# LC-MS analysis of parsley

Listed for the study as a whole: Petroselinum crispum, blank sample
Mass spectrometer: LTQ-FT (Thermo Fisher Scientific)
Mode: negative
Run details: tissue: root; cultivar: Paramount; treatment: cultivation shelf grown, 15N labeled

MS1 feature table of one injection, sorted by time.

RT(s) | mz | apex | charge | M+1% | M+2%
808 | 502.5276 | 1.3e4 | - | - | -
809 | 371.1192 | 5.2e4 | 1 | 22 | -
809 | 227.0772 | 4.7e4 | - | - | -
809 | 373.1352 | 4.7e4 | - | - | -
809 | 537.1442 | 2.8e4 | - | - | -
809 | 614.1965 | 2.7e4 | - | - | -
809 | 1105.3107 | 2.6e4 | - | - | -
809 | 959.2506 | 2.2e4 | - | - | -
809 | 635.1214 | 1.8e4 | - | - | -
809 | 1169.3846 | 1.7e4 | - | - | -
809 | 106.6361 | 1.5e4 | - | - | -
809 | 880.3058 | 1.5e4 | - | - | -
809 | 947.2729 | 1.4e4 | - | - | -
809 | 837.2253 | 1.2e4 | - | - | -
812 | 519.1571 | 4.7e4 | 1 | 25 | -
812 | 533.1582 | 4.6e4 | - | - | -
812 | 1123.3205 | 3.7e4 | 1 | 58 | -
812 | 861.2736 | 3.4e4 | 1 | 28 | -
812 | 617.1336 | 3.2e4 | - | - | -
812 | 763.1918 | 2.4e4 | - | - | -
812 | 977.2381 | 1.4e4 | - | - | -
812 | 357.1402 | 1.3e4 | - | - | -
814 | 781.1883 | 4.6e4 | - | - | -
814 | 227.0774 | 4.4e4 | - | - | -
814 | 179.0556 | 4.2e4 | - | - | -
814 | 789.2526 | 2.7e4 | - | - | -
814 | 653.2147 | 2.2e4 | - | - | -
814 | 986.3093 | 1.3e4 | - | - | -
816 | 1071.3482 | 5.2e4 | - | - | -
816 | 179.0561 | 3.6e4 | - | - | -
816 | 863.2901 | 3.5e4 | - | - | -
816 | 719.2022 | 3.3e4 | - | - | -
816 | 440.0894 | 1.2e4 | - | - | -
818 | 690.9404 | 1.9e4 | - | - | -
818 | 614.1711 | 1.9e4 | - | - | -
818 | 1161.2686 | 1.8e4 | - | - | -
818 | 827.2678 | 1.4e4 | - | - | -
818 | 736.1367 | 1.4e4 | - | - | -
818 | 313.0411 | 1.3e4 | - | - | -
818 | 475.1441 | 1.3e4 | - | - | -
